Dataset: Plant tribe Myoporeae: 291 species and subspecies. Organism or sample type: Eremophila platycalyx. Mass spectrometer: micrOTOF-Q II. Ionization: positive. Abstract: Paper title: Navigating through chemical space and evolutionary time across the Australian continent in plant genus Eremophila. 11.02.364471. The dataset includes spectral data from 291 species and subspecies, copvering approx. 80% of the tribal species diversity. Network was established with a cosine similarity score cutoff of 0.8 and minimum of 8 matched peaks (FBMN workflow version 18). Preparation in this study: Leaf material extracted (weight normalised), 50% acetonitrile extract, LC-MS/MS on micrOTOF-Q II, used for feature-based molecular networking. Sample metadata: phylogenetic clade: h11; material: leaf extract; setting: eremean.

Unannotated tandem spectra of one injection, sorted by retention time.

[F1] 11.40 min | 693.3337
{99.047   5; 225.132   4; 249.182   4; 257.156   4; 293.155   4; 311.164   25; 311.239   5; 312.173   7; 313.179   6; 327.171   4; 329.173   100; 330.179   28; 331.198   23; 346.160   4; 347.185   31; 347.256   6; 348.188   17; 349.227   5; 362.253   5}

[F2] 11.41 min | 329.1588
{69.032   96; 79.053   14; 81.069   20; 83.049   10; 95.083   12; 97.063   15; 107.085   16; 117.067   18; 125.096   100; 126.098   13; 129.069   26; 131.048   24; 131.082   9; 135.041   12; 143.086   23; 149.058   10; 181.101   9; 183.118   21; 185.059   11; 187.074   20; 199.072   19; 204.101   10; 209.092   20; 225.127   28; 227.103   19; 293.153   29; 311.160   68; 312.166   21}

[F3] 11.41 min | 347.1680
{69.033   32; 81.072   6; 117.070   6; 125.097   43; 129.068   11; 135.043   12; 141.071   6; 143.086   8; 149.060   10; 155.084   6; 173.061   7; 183.116   12; 185.061   9; 187.075   10; 201.093   14; 209.095   6; 225.126   26; 227.107   35; 228.109   6; 283.166   6; 293.152   24; 294.153   6; 311.162   100; 312.166   30; 329.174   68; 330.177   13; 331.184   5; 345.091   12}

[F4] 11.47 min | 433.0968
{108.109   7; 197.040   56; 197.166   6; 198.048   6; 222.054   7; 235.061   10; 237.073   16; 321.181   6; 362.085   6; 372.081   14; 375.065   7; 385.050   8; 387.118   10; 390.089   11; 391.124   6; 405.119   63; 406.119   18; 407.121   6; 415.101   100; 416.097   22}

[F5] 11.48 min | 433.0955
{197.044   45; 198.050   6; 203.095   6; 222.051   7; 237.072   15; 263.085   6; 269.168   5; 305.213   6; 344.074   7; 371.161   7; 387.103   16; 388.128   8; 390.091   10; 391.085   12; 405.116   85; 406.119   24; 411.098   6; 415.102   100; 416.099   15}

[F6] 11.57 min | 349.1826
{69.068   7; 71.049   10; 82.076   4; 95.086   13; 117.077   5; 127.111   30; 129.068   6; 131.089   4; 135.043   11; 141.072   9; 143.092   5; 149.059   7; 155.083   7; 161.066   6; 173.060   8; 183.117   8; 199.085   5; 203.087   6; 211.160   5; 225.127   31; 226.125   7; 227.102   22; 295.170   26; 296.166   8; 313.176   100; 314.178   25; 331.191   45; 332.195   14}

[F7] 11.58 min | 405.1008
{161.170   18; 341.058   21; 347.063   18; 347.136   18; 372.083   92; 375.068   100; 376.069   32; 389.183   19; 390.080   69; 390.142   33; 391.161   27}

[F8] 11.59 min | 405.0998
{295.352   14; 329.062   15; 344.084   19; 347.072   50; 357.049   15; 359.092   14; 372.084   100; 373.081   27; 375.074   54; 376.067   31; 389.076   21; 390.087   90; 391.092   22; 403.110   15}

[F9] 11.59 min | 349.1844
{71.049   13; 91.052   7; 95.087   6; 109.100   6; 117.069   7; 119.082   8; 127.112   34; 128.114   7; 129.070   7; 135.052   9; 143.083   10; 149.056   6; 173.061   6; 187.076   7; 187.113   6; 203.071   10; 209.093   7; 225.126   35; 226.132   7; 227.102   23; 228.112   6; 229.117   11; 283.156   6; 295.166   22; 313.179   100; 314.187   15; 331.189   68; 332.194   13}

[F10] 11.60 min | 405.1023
{258.084   10; 304.138   12; 315.058   11; 341.055   11; 344.078   12; 345.054   10; 347.079   44; 352.940   12; 357.057   14; 359.084   11; 372.085   61; 373.081   16; 375.071   72; 376.073   25; 389.085   30; 390.091   100; 391.101   24; 403.106   12}

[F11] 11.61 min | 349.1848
{71.049   28; 105.067   9; 127.111   43; 129.066   17; 131.089   6; 143.090   6; 145.100   8; 155.088   7; 159.075   6; 159.117   6; 183.117   13; 185.059   7; 187.076   6; 203.107   6; 209.092   9; 225.125   43; 226.127   8; 227.116   20; 229.117   6; 269.138   6; 285.176   8; 295.165   15; 296.169   9; 313.176   100; 314.186   18; 315.188   7; 331.187   79; 332.192   17}

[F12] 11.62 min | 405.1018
{181.046   9; 209.053   9; 329.065   10; 344.067   18; 344.121   10; 345.083   10; 347.074   28; 355.084   11; 372.086   67; 373.097   29; 375.067   77; 375.126   27; 376.069   24; 389.089   20; 390.094   100; 391.096   25}

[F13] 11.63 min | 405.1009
{181.058   14; 194.057   16; 329.057   21; 341.073   13; 344.090   13; 347.071   46; 348.073   11; 359.077   14; 372.082   100; 373.081   16; 375.070   65; 376.063   30; 389.081   31; 390.089   95; 391.088   21; 403.164   12}

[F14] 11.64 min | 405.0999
{69.059   11; 329.057   13; 344.090   18; 347.071   49; 355.061   9; 359.070   12; 361.088   10; 372.079   64; 373.085   17; 375.069   56; 376.057   15; 376.125   14; 377.066   14; 389.081   34; 390.090   100; 391.098   20}

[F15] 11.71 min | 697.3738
{109.099   9; 151.149   7; 165.073   5; 173.127   6; 183.107   5; 203.102   9; 219.067   6; 254.167   7; 257.115   11; 263.133   7; 267.174   6; 275.123   7; 276.142   5; 285.183   41; 286.184   12; 295.171   13; 313.178   100; 314.177   25; 315.186   5; 331.192   53; 332.198   13; 349.193   17; 350.196   8; 661.356   14; 662.367   12; 679.371   33; 680.374   21; 697.374   9}

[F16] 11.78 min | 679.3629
{215.100   7; 229.119   8; 239.175   9; 245.123   7; 257.111   27; 267.166   9; 275.129   12; 285.183   38; 295.164   15; 295.214   8; 303.210   7; 313.175   100; 314.186   25; 331.185   61; 331.339   7; 332.192   19; 333.212   8; 349.197   11; 351.205   8; 607.301   6; 625.353   7; 625.423   7; 643.362   20; 644.401   7; 661.371   35; 662.364   11; 662.413   12; 679.372   12}

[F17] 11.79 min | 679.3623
{109.101   7; 149.057   9; 211.177   6; 215.099   7; 239.106   11; 239.174   10; 257.119   21; 267.175   14; 275.124   11; 285.186   34; 286.179   6; 295.168   20; 296.160   9; 313.178   100; 314.180   24; 315.183   6; 331.190   63; 332.200   9; 349.200   8; 369.237   7; 607.306   6; 625.334   7; 626.346   7; 643.364   16; 644.362   8; 661.381   47; 662.369   25; 663.371   8}

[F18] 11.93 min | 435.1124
{197.042   28; 359.060   30; 370.056   21; 375.086   36; 377.090   33; 387.063   51; 389.084   59; 390.090   25; 402.104   34; 403.101   33; 405.074   100; 406.099   41; 408.162   21; 420.111   56}

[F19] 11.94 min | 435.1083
{197.041   19; 356.117   19; 373.054   33; 375.106   20; 377.095   22; 387.074   20; 389.071   26; 389.132   26; 402.082   37; 403.095   44; 404.116   19; 405.074   100; 405.266   21; 406.080   31; 407.058   21; 419.081   30; 420.099   53; 422.098   20}

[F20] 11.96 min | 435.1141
{191.025   28; 197.074   34; 284.093   26; 317.049   31; 359.059   26; 371.083   26; 372.120   25; 374.084   38; 375.111   25; 387.070   36; 387.123   25; 389.089   76; 402.113   27; 403.122   66; 405.083   100; 406.083   36; 420.102   61}

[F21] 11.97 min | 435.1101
{133.030   32; 314.178   26; 375.102   28; 387.069   80; 388.070   28; 402.092   41; 403.092   44; 405.078   100; 420.095   56}

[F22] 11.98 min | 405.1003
{340.952   14; 341.078   22; 347.083   19; 357.053   18; 359.072   24; 372.081   54; 373.153   13; 375.069   17; 389.088   36; 390.094   100; 391.093   13; 392.111   14}

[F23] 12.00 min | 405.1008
{105.088   4; 316.093   4; 329.058   5; 332.043   4; 344.088   8; 345.097   7; 347.076   16; 348.071   4; 357.061   16; 359.079   5; 361.083   4; 372.080   40; 373.083   15; 373.135   8; 375.068   65; 376.071   9; 377.079   6; 389.093   24; 390.093   100; 391.093   31; 392.125   4; 397.210   4}

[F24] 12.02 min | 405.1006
{329.065   8; 332.078   3; 341.064   6; 344.088   7; 345.058   4; 347.075   24; 348.079   4; 357.062   18; 358.071   3; 359.083   4; 360.078   4; 361.085   7; 372.085   43; 373.081   13; 375.068   54; 376.074   12; 389.084   41; 390.092   100; 391.095   23}

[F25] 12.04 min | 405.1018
{329.074   5; 341.064   5; 342.065   3; 343.040   5; 343.078   3; 344.082   5; 347.075   18; 348.077   3; 357.058   20; 358.081   3; 359.070   4; 360.082   3; 361.090   5; 372.082   35; 373.081   11; 375.066   53; 376.074   10; 389.084   42; 390.091   100; 391.096   16; 392.102   3}

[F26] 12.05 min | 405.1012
{329.067   6; 341.060   5; 344.085   7; 347.072   20; 348.069   3; 357.058   21; 358.071   4; 359.068   5; 360.076   4; 361.093   5; 372.082   33; 373.090   14; 375.069   60; 376.074   10; 389.086   40; 390.092   100; 391.098   19; 392.108   3}

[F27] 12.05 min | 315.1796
{67.053   12; 69.070   23; 79.052   16; 81.071   25; 83.086   8; 91.055   47; 93.069   26; 95.084   15; 105.070   100; 106.071   10; 107.049   8; 107.084   20; 117.070   9; 119.086   19; 123.077   13; 129.070   16; 131.087   25; 133.096   9; 137.099   10; 143.086   36; 145.101   46; 146.104   10; 147.080   16; 157.101   8; 173.093   16; 175.114   9; 181.096   11; 269.184   12}

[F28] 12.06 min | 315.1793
{69.069   24; 79.053   18; 81.072   10; 91.056   34; 93.069   14; 95.084   18; 105.069   100; 106.073   9; 107.084   17; 109.100   12; 117.069   9; 119.083   20; 123.116   10; 125.097   7; 131.087   32; 137.099   8; 143.083   40; 145.101   41; 146.106   13; 147.080   28; 147.117   10; 159.117   9; 171.119   7; 173.131   8; 181.101   12; 185.133   10; 251.177   8; 269.186   7}

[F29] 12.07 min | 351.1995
{69.070   12; 91.055   26; 95.087   16; 105.068   100; 106.071   10; 107.087   13; 109.101   13; 117.067   11; 119.086   12; 123.115   15; 125.094   10; 129.071   10; 131.084   45; 137.093   12; 143.086   65; 144.087   11; 145.102   73; 146.104   14; 147.077   12; 169.098   10; 171.117   10; 173.093   10; 181.099   10; 195.116   14; 241.196   10; 251.178   9; 269.188   34; 315.192   12}

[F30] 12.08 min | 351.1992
{69.069   11; 79.054   10; 81.072   13; 91.053   28; 95.088   12; 105.069   100; 107.087   17; 109.099   20; 119.083   20; 121.062   10; 123.117   11; 125.094   14; 131.086   42; 143.086   66; 145.101   75; 146.102   10; 147.080   16; 149.130   10; 151.073   10; 171.115   14; 191.142   10; 195.119   19; 201.127   17; 213.128   13; 241.192   15; 251.181   11; 269.187   41; 297.184   13}

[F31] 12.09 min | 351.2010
{69.069   13; 91.052   29; 93.068   10; 95.087   14; 105.069   100; 107.085   8; 109.101   22; 119.085   16; 121.098   11; 123.117   9; 125.092   10; 129.068   9; 131.085   42; 133.097   10; 143.085   72; 145.102   62; 146.103   15; 147.078   13; 155.082   11; 159.115   9; 191.103   13; 191.138   13; 195.119   13; 201.126   13; 213.129   15; 241.192   10; 251.173   17; 269.189   21}

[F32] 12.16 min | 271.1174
{81.069   10; 101.060   7; 105.071   8; 128.059   16; 129.069   8; 141.068   21; 141.104   7; 142.078   46; 143.079   19; 149.059   9; 153.070   8; 154.076   8; 155.049   100; 156.053   15; 165.069   9; 166.076   7; 168.097   15; 169.061   15; 169.099   18; 170.073   15; 170.102   11; 181.109   7; 183.119   20; 185.135   7; 195.075   11; 195.116   8; 211.113   8; 239.100   29}

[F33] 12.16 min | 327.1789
{82.078   16; 95.085   20; 107.085   16; 129.068   19; 142.077   26; 155.046   63; 155.083   41; 157.101   25; 161.097   18; 169.065   40; 170.073   23; 171.119   18; 181.096   21; 182.108   22; 183.114   44; 184.116   26; 195.117   17; 197.127   17; 199.111   17; 211.109   38; 226.133   20; 245.110   17; 253.117   22; 257.152   26; 271.133   100; 272.137   29; 285.146   27; 295.166   16}

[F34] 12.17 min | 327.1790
{71.048   22; 93.069   18; 105.066   19; 107.086   18; 119.084   39; 142.079   32; 143.084   51; 155.048   51; 155.084   40; 157.098   32; 169.068   37; 169.103   42; 170.070   58; 170.101   20; 171.083   21; 181.092   19; 183.113   73; 196.123   18; 197.127   21; 199.111   19; 211.113   44; 225.127   23; 239.105   23; 257.156   17; 271.132   100; 285.147   35; 295.157   18; 296.175   18}

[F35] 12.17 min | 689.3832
{255.107   4; 271.133   55; 272.132   10; 327.194   100; 328.208   18; 357.222   4; 635.557   4}

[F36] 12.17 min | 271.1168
{79.053   4; 101.060   7; 128.061   8; 129.069   9; 131.093   5; 141.070   14; 142.078   47; 143.083   11; 149.063   5; 153.069   5; 154.077   9; 155.048   100; 156.052   14; 156.085   6; 157.059   4; 165.065   6; 167.086   9; 168.092   17; 169.060   14; 169.098   19; 170.070   14; 171.079   6; 183.114   20; 187.078   4; 193.100   7; 195.083   9; 211.109   9; 239.105   19}

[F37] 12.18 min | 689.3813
{253.154   3; 271.134   52; 272.135   7; 289.142   3; 327.196   100; 328.195   26; 329.197   3; 346.213   3; 607.032   3}

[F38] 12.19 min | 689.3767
{271.131   55; 272.132   19; 285.140   3; 289.136   7; 327.194   100; 328.195   37; 510.217   3}

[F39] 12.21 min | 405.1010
{208.074   4; 315.047   3; 329.061   5; 341.062   9; 342.060   4; 343.046   5; 344.086   14; 345.085   4; 347.077   34; 348.075   7; 357.058   10; 359.074   21; 360.076   7; 361.083   5; 362.101   3; 372.082   44; 373.087   13; 375.068   100; 376.078   18; 389.087   22; 390.094   94; 391.095   20; 392.103   3}

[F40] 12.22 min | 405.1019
{208.073   3; 313.069   3; 329.064   5; 341.068   9; 343.044   5; 344.087   16; 345.092   3; 347.074   34; 348.079   7; 357.057   7; 359.072   22; 360.076   6; 361.087   3; 372.080   55; 373.082   10; 375.070   100; 376.071   17; 377.077   3; 389.085   21; 390.094   99; 391.098   20; 392.098   4}

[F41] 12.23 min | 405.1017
{313.065   3; 329.064   5; 341.067   8; 343.048   5; 344.088   12; 345.091   4; 347.076   35; 348.077   7; 357.057   8; 358.065   3; 359.074   24; 360.085   5; 361.087   3; 372.081   45; 373.087   11; 375.070   100; 376.073   20; 377.076   3; 389.085   20; 390.093   89; 391.095   20; 392.094   3}

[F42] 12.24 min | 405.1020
{313.065   3; 329.062   4; 341.068   6; 343.045   5; 344.087   11; 345.090   3; 347.075   31; 348.081   5; 357.059   7; 359.075   18; 360.077   6; 361.087   3; 372.085   37; 373.091   9; 375.070   100; 376.071   16; 377.075   3; 389.087   18; 390.093   84; 391.097   17}

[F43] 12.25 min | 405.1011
{329.067   4; 341.066   8; 343.057   4; 344.087   13; 345.092   4; 347.076   29; 348.077   6; 357.058   9; 358.068   2; 359.076   18; 360.076   4; 361.090   3; 372.083   46; 373.086   10; 375.070   100; 376.075   17; 377.078   3; 389.085   19; 390.094   95; 391.097   18; 392.097   3}

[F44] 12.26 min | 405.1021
{313.071   2; 329.062   3; 341.063   6; 343.047   3; 344.087   11; 345.087   4; 347.075   28; 348.078   4; 357.060   5; 358.062   3; 359.072   16; 360.079   5; 361.085   3; 372.083   42; 373.085   9; 375.070   100; 376.074   17; 377.079   3; 389.086   17; 390.093   87; 391.096   16; 392.101   2}

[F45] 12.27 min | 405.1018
{329.062   4; 341.065   7; 343.043   3; 344.088   11; 345.084   3; 347.075   30; 348.079   5; 357.058   7; 359.075   18; 360.080   6; 361.087   2; 372.083   45; 373.088   11; 375.070   100; 376.073   19; 377.078   2; 389.086   18; 390.093   97; 391.096   19; 392.098   3}

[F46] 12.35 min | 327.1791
{69.069   38; 81.067   36; 85.065   28; 142.077   40; 143.086   43; 145.102   33; 147.120   25; 155.051   85; 155.098   29; 159.111   25; 163.038   26; 169.064   61; 169.104   53; 170.075   29; 170.103   29; 171.081   38; 181.101   35; 182.103   48; 183.077   29; 183.113   81; 184.116   27; 205.086   24; 211.111   24; 212.117   25; 239.101   27; 271.135   100; 295.160   28; 296.186   25}

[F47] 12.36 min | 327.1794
{69.072   50; 95.086   24; 109.105   34; 129.070   35; 142.094   35; 143.098   25; 155.046   64; 155.076   32; 169.078   34; 169.100   68; 170.067   25; 181.100   38; 182.107   28; 183.116   68; 184.117   33; 198.137   39; 211.105   37; 215.104   26; 227.135   33; 229.120   33; 239.104   59; 239.181   25; 243.136   34; 257.152   27; 271.134   100; 285.140   43; 295.172   35; 298.256   26}

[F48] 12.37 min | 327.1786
{79.052   22; 81.070   21; 101.060   20; 105.069   18; 128.056   16; 142.075   29; 143.086   29; 155.051   32; 155.088   25; 157.100   22; 161.103   16; 169.060   18; 169.098   21; 171.079   16; 171.119   17; 181.098   20; 183.117   48; 184.115   18; 195.120   18; 197.129   19; 199.105   22; 211.116   23; 212.113   16; 239.111   16; 254.132   19; 271.128   100; 285.151   19; 296.160   17}

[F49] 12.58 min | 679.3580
{203.064   4; 221.072   5; 239.117   5; 257.121   14; 271.167   4; 275.131   4; 285.180   16; 295.171   13; 296.168   5; 313.182   100; 313.254   5; 314.184   21; 314.281   9; 315.207   6; 331.189   40; 332.195   11; 333.174   7; 339.211   4; 349.196   6; 621.740   4; 661.370   17; 662.367   16; 663.365   10; 663.451   4}

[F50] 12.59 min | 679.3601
{143.084   5; 203.071   5; 229.115   5; 239.103   9; 245.146   4; 253.164   3; 257.118   24; 258.119   6; 267.163   4; 275.125   4; 284.163   4; 285.195   13; 295.166   11; 313.178   100; 314.177   26; 315.184   4; 331.189   61; 332.193   13; 333.208   5; 349.197   7; 519.419   3; 625.354   4; 643.355   5; 643.425   4; 661.370   37; 662.378   14; 662.485   4; 663.423   6}

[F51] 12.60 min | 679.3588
{95.085   3; 109.099   3; 203.068   2; 204.077   2; 229.126   3; 239.105   5; 257.118   27; 258.122   7; 276.142   2; 285.185   8; 295.172   9; 299.211   2; 313.053   3; 313.177   100; 314.187   16; 315.175   3; 315.226   3; 321.217   2; 331.192   37; 332.194   12; 349.192   4; 608.367   2; 625.339   2; 643.370   4; 644.351   3; 661.362   32; 662.371   16; 663.458   3}
